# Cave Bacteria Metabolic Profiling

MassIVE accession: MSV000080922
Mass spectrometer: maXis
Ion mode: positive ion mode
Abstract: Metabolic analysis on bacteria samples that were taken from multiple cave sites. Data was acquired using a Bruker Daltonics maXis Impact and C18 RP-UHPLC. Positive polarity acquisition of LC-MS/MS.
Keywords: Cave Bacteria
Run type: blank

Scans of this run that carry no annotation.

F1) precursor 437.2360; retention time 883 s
437.237 999
184.890 197
435.309 105
211.061 104
97.104 103
249.092 96
297.183 93
299.198 93
346.295 91
242.290 90
291.223 90
167.011 87
284.811 87
70.922 86
399.391 86
210.031 82
137.134 79
281.142 78
321.249 78
329.232 76
399.287 76
149.968 75
388.937 75
435.220 73
135.086 71
145.098 71
149.020 71
146.917 69
246.102 69
170.965 68
172.098 68
184.024 68
204.003 68
393.347 68
184.056 67
246.145 67

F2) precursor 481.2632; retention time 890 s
481.261 999
172.099 177
158.081 85
479.298 85
95.091 78
184.891 76
158.109 67
435.342 67
417.337 66
159.085 63
240.085 63
343.136 62
374.786 61
461.430 60
331.754 59
109.066 58
437.340 58
447.188 58
432.307 57
479.450 57
297.838 56
435.301 56
442.229 56
113.100 55
479.352 54
167.081 52
315.193 52
356.726 51
135.118 50
331.208 50
442.037 50
443.409 50
90.044 49
300.979 49
418.227 49
423.893 49

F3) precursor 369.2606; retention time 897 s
369.261 999
184.892 201
151.092 104
97.104 101
161.153 99
322.268 92
119.092 90
185.891 90
275.159 87
164.927 86
175.151 86
327.232 86
187.040 84
311.213 84
267.091 80
93.979 79
235.153 79
178.092 76
180.095 76
139.038 75
180.178 74
345.249 74
149.132 72
158.084 72
149.100 71
162.990 71
293.164 70
367.255 67
165.129 65
156.063 63
314.215 63
111.079 62
220.985 61
367.217 61
177.162 59
232.978 59

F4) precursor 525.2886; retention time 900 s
525.288 999
522.597 202
184.886 147
301.132 140
346.796 135
523.607 115
249.227 111
153.063 106
184.980 105
286.820 105
442.790 105
165.129 103
365.326 100
385.842 100
282.882 99
167.037 95
389.294 95
495.415 95
110.107 94
162.912 94
231.137 94
243.111 92
252.876 91
476.373 89
334.217 86
311.298 85
172.099 82
121.063 80
151.151 80
437.215 79
329.250 77
357.143 77
389.341 77
410.886 77
523.663 77
476.824 76

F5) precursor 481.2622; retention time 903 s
481.264 999
402.148 107
476.264 92
130.083 91
184.890 85
205.162 85
163.145 83
337.054 81
478.305 81
353.254 80
184.982 79
479.303 79
461.394 77
479.166 77
389.219 76
200.863 75
370.045 75
434.413 75
285.811 72
219.054 71
272.839 71
285.149 71
479.501 69
222.886 68
168.933 67
242.835 67
409.311 67
159.188 64
194.078 64
240.915 61
284.814 60
288.178 60
400.348 60
479.384 60
203.069 58
343.824 58

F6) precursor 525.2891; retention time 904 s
525.291 999
184.890 285
252.874 118
315.188 112
494.446 104
320.863 103
522.593 102
302.833 93
244.949 89
398.239 89
348.002 87
133.100 86
287.154 86
301.152 86
254.101 84
237.117 80
160.117 77
302.937 77
255.130 76
136.065 74
137.099 74
331.179 74
190.902 73
267.266 73
132.992 72
346.799 72
367.887 69
387.296 69
438.184 69
451.330 69
203.143 68
317.820 67
295.117 65
185.900 64
254.917 64
363.167 64

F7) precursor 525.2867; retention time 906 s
525.287 999
184.891 209
252.877 203
320.860 139
115.046 112
165.009 99
346.790 99
201.992 92
434.439 90
523.267 90
289.273 88
464.255 84
111.046 82
320.305 82
207.203 80
332.026 80
419.403 80
247.057 78
481.929 78
523.226 77
181.046 76
477.843 76
173.100 73
387.288 73
271.252 72
323.157 72
284.812 70
329.044 70
523.595 70
148.989 69
182.896 67
230.983 67
315.185 67
324.807 67
353.209 67
370.297 66

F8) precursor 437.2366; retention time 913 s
437.233 999
184.886 147
229.168 112
135.084 99
229.084 98
109.102 91
137.127 87
159.112 82
186.114 82
149.141 81
174.986 79
146.904 77
172.089 77
108.054 76
189.003 76
434.332 76
186.886 75
389.348 75
223.127 74
310.158 70
422.984 70
158.962 69
149.027 67
435.213 67
113.061 66
159.045 66
389.281 66
202.107 65
159.954 64
410.188 63
357.323 61
307.085 60
343.242 58
343.294 58
359.178 56
185.023 55

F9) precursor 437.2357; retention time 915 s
437.238 999
184.890 301
172.095 130
213.104 85
153.044 80
389.297 75
109.102 68
294.175 68
183.133 64
299.164 61
434.360 61
253.130 60
150.058 59
257.153 59
292.150 59
331.180 57
122.056 56
212.056 55
212.102 55
285.831 55
301.113 55
139.115 54
149.030 54
185.887 54
395.214 54
249.192 53
167.999 51
303.124 51
289.131 50
400.030 50
186.888 49
252.870 49
281.206 49
435.217 49
136.119 48
290.905 48

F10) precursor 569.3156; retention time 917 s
569.311 999
184.888 200
346.791 176
226.953 159
315.202 116
312.129 104
147.991 103
133.088 99
294.864 99
295.944 99
525.169 98
463.103 94
252.883 93
433.407 93
474.461 93
284.304 89
399.243 89
184.991 86
284.804 86
301.147 86
361.215 83
221.106 80
189.055 76
223.819 75
271.887 75
315.157 75
333.868 75
387.338 75
200.962 73
232.975 71
483.186 71
180.137 70
472.722 70
231.987 68
386.713 68
447.697 68

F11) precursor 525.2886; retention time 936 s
525.291 999
465.013 125
315.224 122
211.041 116
129.083 111
177.098 110
128.956 106
345.777 105
184.891 99
423.230 95
197.016 94
317.157 89
338.910 88
311.876 86
278.068 85
500.693 85
172.100 83
257.099 83
425.740 83
162.995 80
520.242 74
339.218 72
226.947 70
247.085 70
309.903 70
479.919 70
329.874 69
338.980 69
401.765 69
335.006 67
137.985 66
161.130 66
252.766 66
275.142 66
459.802 66
507.419 66

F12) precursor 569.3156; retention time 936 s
569.312 999
158.968 220
184.891 180
353.011 149
212.087 133
230.044 122
297.149 122
164.927 120
244.846 120
269.007 114
307.870 112
420.241 108
374.047 106
269.131 104
567.306 104
376.007 102
482.675 100
287.160 99
364.251 99
402.770 99
172.097 97
195.963 97
260.886 97
265.006 97
299.198 97
120.984 95
225.088 95
202.905 93
436.766 93
441.807 93
520.678 91
291.213 89
339.181 89
309.067 87
312.255 87
145.925 85

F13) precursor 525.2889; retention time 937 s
525.288 999
184.888 139
249.107 83
172.101 82
368.960 82
418.048 81
73.893 78
327.811 78
339.094 74
233.148 73
252.890 73
284.811 73
180.917 71
212.890 71
423.169 71
160.085 70
120.991 69
130.088 69
255.100 69
309.963 69
416.952 69
125.021 67
161.011 67
481.279 66
198.989 65
240.092 65
241.938 65
366.216 62
425.027 62
488.840 62
217.011 61
184.056 59
300.265 59
217.076 58
273.108 58
361.038 58

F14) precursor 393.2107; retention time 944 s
393.209 999
333.857 150
185.112 137
158.995 130
306.814 126
149.030 124
314.984 124
173.019 117
185.015 114
267.783 112
172.109 110
236.967 110
328.244 105
220.120 103
263.997 103
110.101 99
173.079 96
179.032 96
329.069 96
232.078 92
300.861 92
116.975 90
279.126 90
69.927 88
335.246 88
212.922 87
390.262 81
327.233 79
217.040 78
328.817 78
267.074 76
290.732 76
315.125 76
213.044 74
253.187 74
299.800 74

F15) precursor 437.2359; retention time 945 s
437.236 999
212.087 151
165.070 138
172.103 104
435.242 102
184.884 99
302.183 97
302.211 97
383.833 97
329.877 96
129.105 91
266.078 91
174.991 89
390.349 89
177.050 88
395.795 88
128.069 86
173.100 85
299.098 85
130.083 83
321.801 83
161.872 82
435.346 82
200.103 78
245.880 78
226.109 77
300.992 77
298.799 75
304.000 75
305.033 75
398.064 75
215.152 72
186.969 71
199.971 71
214.130 71
254.092 71

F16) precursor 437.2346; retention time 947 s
437.237 999
188.926 94
178.987 93
365.083 92
214.908 90
220.994 89
332.914 89
196.061 86
229.150 86
433.693 86
278.781 81
368.845 81
240.906 79
389.317 79
391.044 79
199.022 77
260.087 77
157.088 74
268.919 74
302.000 74
335.876 74
347.846 73
125.070 71
392.303 71
148.981 70
232.060 70
313.159 70
334.351 70
172.099 69
212.151 69
226.937 69
173.105 66
237.919 66
262.900 66
307.030 66
307.256 66

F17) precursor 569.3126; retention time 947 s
569.315 999
476.902 127
249.151 125
405.764 122
293.831 115
308.899 115
416.111 115
158.081 105
342.116 105
257.124 101
396.899 101
410.784 101
342.212 100
484.109 100
240.027 98
373.029 98
487.263 98
548.728 98
173.105 96
312.937 96
240.080 95
289.821 95
377.291 95
381.787 95
129.101 93
158.960 93
153.093 89
253.912 88
272.852 88
341.990 88
455.834 86
529.244 86
268.118 84
397.232 83
423.839 83
451.693 83

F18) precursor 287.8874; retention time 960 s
226.892 999
190.871 739
172.862 639
208.881 637
200.870 399
128.874 367
225.902 360
189.876 330
180.886 298
228.874 256
188.877 238
202.877 238
207.886 221
158.877 219
156.884 215
262.900 191
142.999 185
191.880 182
145.105 180
174.903 178
94.072 175
68.922 168
198.899 164
202.017 164
100.933 157
164.893 157
204.854 157
230.002 157
151.985 155
144.875 150
159.986 150
218.874 148
265.096 148
264.868 145
276.885 145
160.860 138

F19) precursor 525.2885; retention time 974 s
525.289 999
214.918 200
441.116 134
284.911 126
469.679 124
248.906 116
250.937 115
306.277 110
274.822 107
376.357 107
298.898 98
357.364 98
131.089 97
330.105 95
480.306 95
354.214 93
386.790 93
301.882 92
439.719 92
230.889 88
340.779 86
176.939 85
318.869 84
342.160 84
381.715 84
200.837 83
248.941 83
275.042 83
319.099 83
171.050 81
289.901 81
415.426 81
147.852 80
258.995 80
317.079 80
372.856 80

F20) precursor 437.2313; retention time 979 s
437.234 999
304.273 158
225.111 147
230.889 137
169.981 135
329.179 135
331.210 132
293.163 128
329.393 128
210.126 123
262.873 120
320.855 120
411.831 120
208.131 118
329.130 118
157.070 113
314.947 113
331.844 113
347.330 113
141.966 111
360.757 111
150.967 109
183.151 109
224.854 109
277.113 109
302.936 109
204.042 108
330.212 108
428.096 108
158.081 106
186.915 106
194.069 106
202.893 106
340.261 106
395.252 106
188.921 102

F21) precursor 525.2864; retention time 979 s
525.283 999
403.998 176
459.138 146
105.039 136
250.941 130
422.946 128
463.217 128
228.933 125
424.882 123
372.967 116
402.924 116
507.798 115
141.971 113
203.123 113
363.143 113
128.893 111
232.929 111
281.168 111
223.165 110
437.895 110
314.165 108
192.903 106
498.186 106
436.411 105
283.148 103
360.805 103
385.134 103
390.053 103
331.221 100
358.921 100
309.821 98
343.149 98
379.254 98
507.220 98
270.198 96
283.034 96

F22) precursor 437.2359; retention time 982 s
437.235 999
351.384 178
361.664 164
175.910 157
221.073 157
298.806 157
123.050 155
357.097 155
179.069 153
341.825 153
136.079 150
277.885 150
347.409 150
299.088 148
304.978 148
331.219 148
224.926 146
272.786 146
303.058 146
387.201 146
160.097 144
182.050 144
267.110 144
323.840 144
379.286 144
329.809 141
331.128 141
391.838 141
321.102 139
274.107 137
355.289 137
221.911 135
235.110 135
272.310 135
105.038 132
174.891 132

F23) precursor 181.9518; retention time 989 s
97.969 999
113.965 218
118.943 150
95.973 146
100.932 107
129.071 103
141.958 93
150.987 85
169.939 84
123.892 83
138.057 79
98.972 77
108.045 76
141.061 74
142.959 74
114.000 73
116.949 71
140.952 70
159.966 70
180.084 70
129.049 68
105.033 65
131.979 65
170.913 65
116.913 64
136.061 64
125.958 63
181.948 63
128.947 60
149.020 60
108.961 59
149.939 59
166.059 58
140.085 57
174.991 57
162.039 55

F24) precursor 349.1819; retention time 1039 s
349.182 999
285.086 257
195.020 230
267.081 185
224.994 133
251.018 128
116.975 124
140.069 123
322.081 114
147.111 111
135.093 106
196.971 104
225.893 104
264.872 104
171.045 102
219.050 102
276.898 102
333.159 102
257.053 101
327.081 101
244.171 99
245.817 99
289.918 99
297.329 97
184.912 96
182.047 94
123.987 92
226.087 92
265.075 92
265.150 92
319.170 92
329.077 92
72.992 91
269.231 91
142.998 89
208.879 89

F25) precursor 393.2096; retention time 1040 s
393.207 999
329.180 191
169.035 149
110.075 147
327.155 131
328.151 112
299.985 102
93.072 101
160.041 93
190.972 92
311.359 90
140.994 89
165.041 89
348.119 89
212.117 88
252.077 88
157.075 87
325.145 87
190.042 85
253.059 85
148.084 84
117.067 82
179.055 82
209.000 82
303.019 82
130.085 80
149.028 80
261.075 79
287.166 79
120.969 78
197.129 78
301.219 78
361.202 78
105.015 76
251.099 76
159.007 75

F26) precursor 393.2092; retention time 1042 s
393.209 999
329.175 163
309.153 78
329.086 67
308.148 65
325.148 63
313.208 62
133.026 57
315.276 55
262.155 55
176.115 54
207.856 54
311.129 53
246.116 52
348.217 52
367.201 52
371.882 52
258.119 50
265.951 49
303.182 49
113.938 48
221.069 48
157.098 47
286.102 47
311.167 47
126.988 46
163.104 46
307.132 46
226.131 45
306.128 45
341.862 45
374.951 45
220.901 44
272.320 44
281.048 44
294.884 44

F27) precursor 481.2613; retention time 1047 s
481.261 999
172.099 129
254.105 97
367.026 64
459.136 59
315.859 55
194.078 54
266.970 54
352.973 53
390.223 52
129.101 50
212.133 50
332.877 50
217.969 50
334.918 50
112.085 49
258.132 48
293.064 48
243.960 47
228.891 45
299.755 45
311.190 45
328.874 45
378.110 45
150.068 44
179.090 44
283.018 44
378.841 44
451.722 44
214.136 43
252.115 43
271.075 43
223.025 42
266.911 42
305.158 42
389.975 42

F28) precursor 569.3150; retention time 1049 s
569.315 999
129.105 88
211.139 81
414.977 74
389.885 72
345.060 62
401.462 62
158.079 60
363.997 59
400.805 59
249.095 58
471.892 58
508.740 58
529.820 58
171.110 57
338.906 57
567.292 57
253.127 56
504.266 55
244.169 55
349.349 55
442.003 55
354.233 54
376.007 54
423.863 54
463.056 54
249.314 53
337.109 53
363.387 53
156.988 52
302.964 52
543.432 52
197.058 51
485.439 49
186.055 49
259.197 49

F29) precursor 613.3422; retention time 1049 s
613.341 999
381.317 138
229.809 127
529.386 125
512.923 124
549.161 124
172.128 122
339.119 120
173.105 119
97.078 117
116.068 115
141.969 115
461.039 115
467.872 115
265.867 112
280.206 112
342.911 110
129.104 108
424.924 108
468.990 108
192.958 106
463.013 106
546.983 106
221.988 105
379.224 105
438.791 105
353.882 103
421.179 101
540.253 101
254.108 99
365.861 99
242.194 98
474.937 98
485.276 98
504.378 98
172.100 96

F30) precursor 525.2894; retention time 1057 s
525.288 999
186.111 200
282.954 116
523.556 116
292.850 111
303.182 111
76.889 110
120.079 110
301.160 110
418.063 110
388.410 108
413.689 108
268.130 106
130.087 105
212.038 105
376.438 105
203.063 103
501.373 103
110.069 102
342.973 102
325.017 100
211.144 98
325.856 98
363.196 98
436.071 98
171.985 97
265.083 97
355.243 95
422.946 95
442.809 95
129.101 93
315.894 93
328.114 93
353.959 93
366.983 93
452.710 93

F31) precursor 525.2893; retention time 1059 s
525.288 999
159.082 194
440.015 165
247.062 138
522.920 127
187.062 120
169.880 118
315.039 117
415.053 115
134.975 114
164.083 114
420.909 110
247.125 109
437.862 107
112.076 105
349.174 105
210.034 104
360.022 104
263.157 102
299.146 102
389.845 102
391.448 102
179.000 100
275.861 100
302.096 100
384.277 100
301.140 99
365.162 99
404.141 97
470.890 97
494.304 97
214.983 95
287.813 95
479.256 94
172.096 92
498.258 92

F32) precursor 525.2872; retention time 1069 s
525.289 999
329.095 193
313.207 157
384.078 152
320.955 137
244.093 132
385.126 132
302.006 130
261.117 126
303.178 126
309.154 126
90.889 125
254.095 125
258.052 123
358.864 123
280.931 117
501.657 117
111.079 116
175.051 116
404.222 116
257.190 114
326.168 114
173.102 110
70.953 108
485.398 108
277.120 107
391.810 107
380.983 105
448.188 105
270.178 103
296.163 99
321.066 99
110.061 98
518.931 98
225.039 94
319.206 94

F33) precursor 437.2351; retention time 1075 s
437.235 999
158.076 164
388.979 113
253.199 110
333.919 108
110.070 104
421.840 104
178.222 102
303.155 101
132.969 99
197.125 99
313.088 98
149.032 96
304.139 96
247.913 94
226.958 93
303.183 93
334.213 91
339.221 91
357.060 91
205.073 90
237.104 90
240.083 90
262.823 90
398.283 90
209.988 88
318.954 88
333.186 88
354.967 88
140.995 87
174.991 87
325.093 87
435.222 87
435.267 87
172.097 85
239.027 85

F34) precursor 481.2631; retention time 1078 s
481.260 999
172.094 284
241.082 127
292.925 125
255.104 113
202.969 108
290.928 107
258.928 100
370.936 99
398.822 99
332.036 97
187.116 96
288.037 96
167.081 94
245.027 94
354.136 94
444.179 94
158.080 90
353.082 90
353.217 90
146.065 86
224.903 86
254.095 86
424.723 85
135.086 83
198.070 83
213.125 82
252.094 82
294.175 82
184.083 80
251.119 80
157.008 79
261.982 79
268.137 79
354.967 79
395.210 79

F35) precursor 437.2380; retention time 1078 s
437.237 999
172.099 162
368.936 116
147.049 113
401.196 109
318.798 103
192.032 100
161.984 99
173.111 99
283.079 96
315.732 94
326.216 94
365.205 94
275.099 92
288.087 92
258.030 91
289.039 91
229.076 89
335.155 89
399.784 89
226.109 88
331.218 88
346.972 88
351.292 86
183.108 85
196.005 85
284.157 85
331.038 85
411.111 85
305.986 83
387.178 83
80.940 82
207.177 82
238.152 80
257.099 80
264.007 80

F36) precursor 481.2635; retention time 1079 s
481.262 999
172.100 215
243.089 111
389.728 108
377.832 101
275.072 99
296.245 94
227.150 92
376.982 88
220.935 87
251.122 87
408.105 87
437.239 87
287.089 83
186.109 81
277.958 80
243.027 78
257.137 78
173.108 77
173.998 77
194.079 77
263.164 77
288.208 77
341.241 77
211.142 76
420.237 76
197.117 74
254.102 74
388.121 74
225.965 73
195.046 71
263.077 71
274.147 71
281.037 71
283.058 71
324.881 71

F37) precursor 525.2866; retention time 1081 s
525.286 999
358.120 133
338.756 126
325.824 124
430.234 124
314.077 122
256.254 120
128.950 111
243.182 111
448.256 111
439.190 109
269.134 106
283.159 106
459.823 106
217.119 104
137.099 102
167.116 100
169.140 100
272.838 100
407.017 100
483.269 100
84.043 99
164.916 99
183.098 99
186.110 99
227.099 99
243.086 99
389.057 99
256.219 95
313.144 95
113.032 93
258.889 93
267.919 93
333.142 93
374.354 93
423.061 93

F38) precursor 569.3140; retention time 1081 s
569.314 999
245.160 146
234.951 144
149.064 125
452.060 123
337.229 121
276.065 119
520.890 119
436.038 118
419.198 114
214.934 112
360.992 112
249.163 110
156.080 107
181.134 107
373.019 107
442.174 107
378.160 105
225.001 102
423.478 102
331.062 100
395.229 100
254.095 96
322.086 96
365.276 96
565.117 96
462.564 94
488.245 89
524.230 89
158.078 87
532.317 87
467.248 85
267.061 84
289.080 84
548.299 84
566.257 84

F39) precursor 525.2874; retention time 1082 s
525.285 999
132.987 174
301.133 126
203.971 111
283.122 111
258.090 110
237.150 109
172.097 106
451.405 104
129.103 101
201.125 101
256.920 96
289.966 96
395.008 96
427.846 94
143.115 93
194.935 93
275.155 91
297.248 91
310.147 91
393.989 91
240.101 90
249.110 90
266.136 90
169.085 88
192.001 88
295.198 88
314.137 88
504.998 88
164.937 87
226.976 87
225.043 85
330.155 85
370.277 85
289.140 84
387.960 84

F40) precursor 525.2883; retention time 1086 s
525.289 999
300.368 115
363.193 112
170.082 109
267.171 109
186.116 100
190.992 100
209.061 99
115.089 98
217.110 98
254.089 93
256.910 93
333.055 89
221.032 87
258.921 87
137.020 86
134.964 83
187.081 83
346.934 83
423.953 83
172.098 81
194.086 81
305.884 81
377.025 81
486.938 81
149.095 80
158.108 80
445.084 80
48.969 78
177.924 78
281.239 78
273.108 77
321.048 77
506.286 77
212.084 75
257.154 75
